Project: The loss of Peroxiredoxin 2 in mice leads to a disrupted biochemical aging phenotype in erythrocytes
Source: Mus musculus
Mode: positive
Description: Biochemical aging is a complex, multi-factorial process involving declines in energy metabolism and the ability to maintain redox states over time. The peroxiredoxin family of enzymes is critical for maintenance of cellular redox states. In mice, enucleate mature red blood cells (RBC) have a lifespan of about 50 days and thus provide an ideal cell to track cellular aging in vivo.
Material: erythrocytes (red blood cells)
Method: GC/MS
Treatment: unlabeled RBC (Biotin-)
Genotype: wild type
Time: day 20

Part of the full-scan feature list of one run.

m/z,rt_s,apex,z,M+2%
235.0,181,4.0e5,-,-
98.5,182,2.9e6,-,-
186.4,182,1.1e6,-,-
204.0,182,3.8e5,-,-
221.1,183,7.3e7,1,12
220.0,183,6.1e6,-,-
205.1,183,5.8e6,1,25
218.9,183,2.3e6,-,-
95.1,183,1.5e6,-,-
175.6,183,3.7e5,-,-
216.8,183,3.4e5,-,-
186.6,186,3.7e5,-,-
130.1,186,4.2e6,-,-
129.2,186,5.8e5,-,-
144.2,186,1.6e6,1,-
151.1,188,7.4e5,-,-
244.1,188,3.5e5,1,7
58.1,189,1.0e6,-,-
147.1,190,8.2e6,-,-
153.0,190,5.5e6,1,-
155.0,190,2.1e6,1,5
148.1,190,1.6e6,-,-
66.1,190,8.6e5,-,-
181.1,190,8.1e5,-,-
149.1,190,8.0e5,-,-
146.5,190,7.7e5,-,-
131.1,190,6.7e5,-,-
151.9,190,6.7e5,-,-
145.9,190,5.0e5,-,-
93.0,190,4.3e5,-,-
52.1,190,3.9e5,-,-
145.2,190,3.6e5,-,-
183.2,190,3.5e5,-,-
116.0,192,6.5e5,-,-
100.1,194,3.1e5,-,-
149.1,196,4.7e5,1,16
187.7,197,3.8e5,-,-
56.1,197,1.0e6,-,-
69.1,197,6.6e5,-,-
144.1,197,5.9e5,-,-
